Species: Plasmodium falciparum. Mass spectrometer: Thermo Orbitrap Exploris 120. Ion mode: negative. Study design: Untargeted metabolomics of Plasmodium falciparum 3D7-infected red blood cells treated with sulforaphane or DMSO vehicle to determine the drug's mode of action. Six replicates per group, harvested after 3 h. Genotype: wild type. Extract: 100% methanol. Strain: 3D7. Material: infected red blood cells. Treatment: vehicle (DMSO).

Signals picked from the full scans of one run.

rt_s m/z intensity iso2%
698 135.895 1.1e6 -
699 197.808 3.8e7 48
699 195.811 3.0e7 -
699 134.895 7.7e6 -
699 483.185 2.8e6 3
699 131.046 1.9e6 -
699 193.816 1.6e6 -
702 257.819 7.9e5 -
704 131.046 2.7e6 -
705 94.981 2.9e6 -
705 286.079 1.3e6 -
706 229.083 2.5e7 1
708 117.019 3.1e6 -
708 203.067 1.6e6 -
708 681.420 7.9e5 8
710 140.012 4.1e6 1
712 147.030 4.7e6 1
713 140.012 4.7e6 1
713 94.981 2.8e6 -
713 281.031 9.6e5 -
715 303.013 9.4e5 -
717 514.325 6.6e6 4
717 317.058 1.4e6 4
718 740.493 8.0e5 10
719 451.329 4.9e6 3
719 757.424 1.2e6 90
720 531.255 7.8e6 97
720 89.024 2.7e6 -
720 513.329 1.5e6 -
721 104.035 2.6e6 -
721 80.917 8.3e5 -
722 96.970 3.6e6 -
722 219.062 1.0e6 -
722 78.919 8.5e5 -
723 91.022 1.4e6 -
724 78.959 3.1e6 -
724 259.022 9.7e5 -
725 196.895 5.0e6 -
726 96.970 3.1e7 -
727 89.024 2.6e6 -
727 276.988 1.9e6 2
727 375.161 8.7e5 6
728 78.959 8.1e6 -
729 412.882 3.4e6 -
729 445.053 2.1e6 3
729 510.859 1.2e6 -
729 512.823 7.8e5 -
730 194.947 2.4e7 1
730 176.936 1.5e7 1
730 292.923 8.3e6 -
730 314.905 3.3e6 -
730 390.900 1.5e6 -
730 532.841 1.5e6 -
730 505.988 1.1e6 6
730 728.795 8.5e5 -
731 96.970 5.0e7 -
731 78.959 9.4e6 -
731 630.818 1.5e6 4
732 216.928 2.5e6 -
733 78.959 9.0e6 -
733 750.777 8.1e5 -
734 652.800 1.3e6 -
734 434.864 1.2e6 -
734 198.918 1.1e6 -
735 554.823 1.1e6 -
736 336.887 1.2e6 -
736 136.962 8.0e5 -
736 674.782 8.0e5 -
736 96.970 4.8e7 -
736 118.952 1.4e6 -
736 576.805 9.7e5 -
736 456.846 8.4e5 -
737 145.014 1.1e7 1
737 238.910 9.3e5 -
737 478.828 8.0e5 -
738 101.024 4.1e6 -
738 133.014 1.2e6 -
738 260.892 8.6e5 -
740 514.325 4.1e6 4
740 158.944 7.9e5 -
741 224.916 1.1e6 -
743 487.306 1.6e6 -
744 228.932 2.4e6 -
744 370.872 8.2e5 -
745 188.939 1.2e6 -
746 565.048 1.1e6 5
747 100.986 4.2e6 -
752 100.986 6.5e6 -
754 188.939 3.7e6 -
756 122.968 6.3e6 -
756 162.960 3.4e6 -
759 133.014 2.7e6 -
764 144.975 1.2e6 -
766 305.069 8.7e5 -
769 122.968 9.9e6 -
770 347.886 4.0e6 -
770 632.793 1.3e6 -
771 294.904 7.5e6 -
771 140.978 6.7e6 -
771 162.960 6.4e6 -
771 268.924 5.9e6 -
771 184.968 4.3e6 -
771 206.950 4.0e6 -
771 166.957 2.4e6 -
771 665.779 1.8e6 -
771 738.757 1.2e6 -
771 579.811 9.3e5 -
772 228.932 2.2e7 -
772 400.868 1.3e7 -
772 334.896 1.2e7 -
772 188.939 7.6e6 -
772 440.860 5.2e6 -
772 312.914 4.4e6 -
772 612.797 4.3e6 -
772 367.882 3.7e6 -
772 506.832 3.5e6 -
772 546.825 2.0e6 -
772 144.975 1.3e6 -
772 683.440 8.1e5 -
773 1036.654 7.7e5 -
775 100.986 8.8e6 -
776 184.968 4.3e6 -
776 718.761 2.8e6 -
776 771.743 1.1e6 -
776 791.739 9.1e5 -
777 122.968 1.0e7 -
777 100.986 9.3e6 -
777 824.725 2.9e6 -
777 930.690 1.9e6 -
777 685.775 1.4e6 -
778 559.814 1.1e6 -
780 100.986 9.1e6 -
780 80.012 1.6e6 -
780 179.056 9.8e5 -
783 100.986 8.7e6 -
785 179.056 1.4e6 -
789 100.986 7.3e6 -
790 194.906 1.5e6 -
790 116.929 1.3e6 -
797 116.929 2.5e6 -
797 194.906 1.5e6 -
804 116.929 1.8e6 -
810 194.906 2.0e6 -
827 452.333 1.6e6 -
832 194.906 3.7e6 -
832 116.929 1.9e6 -
832 569.265 1.8e6 -
832 91.022 1.3e6 -
834 133.014 5.1e6 -
834 96.960 2.1e6 -
836 94.981 2.7e6 -
838 96.960 2.5e6 -
839 133.014 6.2e6 1
839 189.040 3.0e6 2
839 191.020 1.3e6 -
841 94.981 2.7e6 -
843 91.022 1.0e6 -
844 514.325 6.9e6 -
845 94.981 2.9e6 -
847 569.265 2.0e6 -
847 515.328 1.7e6 3
847 116.929 1.6e6 -
849 513.329 2.5e6 -
849 487.306 2.4e6 30
854 89.024 1.5e6 -
855 451.329 9.8e6 3
855 116.960 1.9e6 -
858 94.981 2.3e6 -
860 95.986 2.2e6 -
860 160.949 1.6e6 -
862 116.960 4.6e6 -
862 91.022 1.3e6 -
865 89.024 1.4e6 -
866 677.497 2.4e6 -
866 154.915 8.5e5 -
868 95.986 3.6e6 -
868 139.976 1.4e6 -
869 154.915 9.4e5 -
869 739.498 8.2e5 -
870 236.861 4.6e6 23
871 160.949 2.4e6 -
871 72.970 2.4e6 -
871 292.828 1.6e6 -
871 336.817 8.0e5 28
872 116.960 5.7e6 -
872 139.976 1.4e6 -
872 374.773 1.2e6 -
872 198.905 9.5e5 -
873 95.986 3.4e6 6
877 95.986 3.1e6 -
884 116.960 3.5e6 -
885 225.161 2.7e6 -
888 91.022 1.4e6 -
890 94.981 2.6e6 -
896 94.981 3.2e6 -
898 514.324 3.6e6 4
898 487.306 1.8e6 -
898 89.024 1.4e6 -
904 94.981 3.5e6 -
904 385.234 1.7e6 -
905 89.024 1.4e6 -
909 94.981 3.4e6 -
913 318.858 1.3e6 -
913 191.020 9.6e5 -
918 94.981 3.8e6 -
922 189.040 1.1e6 -
924 191.020 3.5e6 2
925 89.024 1.4e6 -
926 238.892 2.3e7 2
926 96.960 1.2e6 -
926 478.791 8.9e5 -
926 316.869 8.7e5 -
927 260.874 1.1e6 -
928 89.024 1.4e6 -
929 194.906 4.4e6 -
929 116.929 2.3e6 -
933 91.022 1.2e6 -
936 94.981 2.9e6 -
940 172.958 7.8e5 -
944 145.098 4.3e6 -
945 91.022 9.8e5 -
946 451.329 3.0e6 3
946 513.329 9.1e5 -
947 145.098 5.8e6 -
947 385.234 2.9e6 -
947 371.219 1.8e6 2
947 89.024 1.5e6 -
947 319.063 1.1e6 -
947 514.324 1.0e6 5
948 172.958 7.9e5 -
956 94.981 3.4e6 -
958 94.981 3.1e6 -
958 172.958 1.1e6 -
959 91.022 1.3e6 -
960 94.981 3.6e6 -
962 116.929 7.8e5 -
964 194.906 2.0e6 -
965 116.929 1.2e6 -
969 94.981 3.3e6 -
971 194.906 2.5e6 -
979 194.906 5.5e6 -
979 116.929 3.5e6 -
979 195.906 8.8e5 -
981 189.040 8.8e5 -
982 94.981 3.5e6 -
989 94.981 3.4e6 -
995 89.024 1.5e6 -
999 194.906 3.4e6 -
999 91.022 1.1e6 -
1001 173.104 4.7e6 -
1002 94.981 3.4e6 -
1003 89.024 1.4e6 -
1004 94.981 3.7e6 -
1005 166.984 1.0e6 -
1007 194.906 1.9e6 -
1011 172.958 2.0e6 -
1012 94.981 3.8e6 -
1019 94.981 3.3e6 -
1019 89.024 1.3e6 -
1021 194.906 2.7e6 -
1022 116.929 1.3e6 -
1023 89.024 1.3e6 -
1024 94.981 3.3e6 -
1030 194.906 3.2e6 -
1030 116.929 2.0e6 -
1034 89.024 1.2e6 -
1038 94.981 2.7e6 -
1039 194.906 4.0e6 -
1040 89.024 1.3e6 -
1050 194.906 2.1e6 -
1050 116.929 1.4e6 -
1053 91.022 1.3e6 -
1056 94.981 2.7e6 -
1059 89.024 1.2e6 -
1063 293.176 1.1e7 1
1063 94.981 6.5e6 -
1063 172.958 3.4e6 -
1063 467.141 2.5e6 4
1063 170.997 1.5e6 4
1063 208.935 1.1e6 -
1063 232.925 1.0e6 -
1071 371.157 9.5e5 10
1072 192.083 1.8e6 -
1072 385.172 1.2e6 13
1072 185.075 9.9e5 -
1073 451.150 8.6e5 12
1073 199.090 8.2e5 -
1075 91.022 1.4e6 -
1075 549.306 9.6e5 -
1076 166.054 1.7e6 -
1077 94.981 1.1e7 -
1077 81.059 9.1e5 -
1078 514.324 1.2e7 4
1078 144.965 9.8e6 -
1078 235.121 1.1e6 -
1084 114.936 3.5e6 -
1086 182.009 8.4e5 -
1087 199.170 4.0e6 -
1089 399.250 3.3e6 -
1089 389.270 1.5e6 -
1089 732.521 8.7e5 -
1089 277.184 9.4e7 4
1089 291.200 5.9e7 4
1089 729.521 5.9e7 9
1089 255.233 4.2e7 1
1089 677.497 4.2e7 9
1089 743.537 3.4e7 10
1089 513.329 2.7e7 4
1089 305.216 2.4e7 4
1089 757.552 1.3e7 9
1089 391.285 7.1e6 3
1089 955.689 4.7e6 21
1089 81.059 2.8e6 -
1089 969.705 2.7e6 21
1089 265.148 2.3e6 -
1089 319.231 2.3e6 -
1089 75.278 2.0e6 -
1089 82.616 1.6e6 -
1089 717.485 1.4e6 -
1089 771.568 1.4e6 -
1089 81.170 1.1e6 -
1089 531.384 1.0e6 -
1089 353.200 8.7e5 -
1089 250.145 8.5e5 -
1089 263.129 8.5e5 -
1089 512.345 8.4e5 -
1089 241.217 8.3e5 -
1090 451.329 7.3e7 3
1090 227.202 6.3e7 1
1090 739.498 3.0e7 10
1090 503.353 4.2e6 -
1090 517.368 2.7e6 5
1090 82.167 1.4e6 -
1090 983.720 1.3e6 21
1090 237.124 9.0e5 -
1092 225.161 3.4e7 1
1092 400.253 7.7e5 -
1093 114.936 1.2e7 -
1093 116.934 5.2e6 -
1093 205.160 1.5e6 -
1093 112.986 1.2e6 -
1093 716.524 1.2e6 14
1094 203.869 3.7e6 -
1094 205.867 3.2e6 -
1096 123.902 1.7e6 -
1099 114.936 1.2e7 46
1099 194.869 1.4e6 -
1099 82.616 8.0e5 -
1100 203.869 4.9e6 -
1102 203.869 5.1e6 -
1102 130.931 2.5e6 47
1102 196.867 1.8e6 -
1103 205.867 4.6e6 22
1103 487.306 3.2e6 31
1103 214.833 2.7e6 -
1103 212.835 2.5e6 -
1103 182.989 9.8e5 -
1103 216.830 8.3e5 -
1104 294.800 1.7e6 47
1104 292.802 1.2e6 -
1106 114.936 9.3e6 -
1106 194.869 2.3e6 89
1106 285.799 1.3e6 46
1106 303.765 1.0e6 -
1106 848.603 9.9e5 -
1106 283.801 9.4e5 -
1106 203.834 8.2e5 -
1107 116.934 4.1e6 -
1107 294.765 1.2e6 -
1107 205.832 8.5e5 -
1108 820.571 1.7e6 -
1110 123.902 9.9e5 -
1121 182.989 1.0e6 -
1121 91.022 8.8e5 -
1128 182.989 1.1e6 -
1137 91.022 1.1e6 -
1141 182.989 1.1e6 -
1143 551.285 2.6e6 29
1143 98.949 1.9e6 -
1150 182.989 1.1e6 -
1157 91.022 1.0e6 -
1163 114.936 8.4e5 -
1164 182.989 9.3e5 -
1166 114.936 7.7e5 -
1168 91.022 1.1e6 -
1184 91.022 1.2e6 -
1198 91.022 1.1e6 -
1221 91.022 1.2e6 -
1236 91.022 1.1e6 -
1250 91.022 1.2e6 -
1259 91.022 1.4e6 -
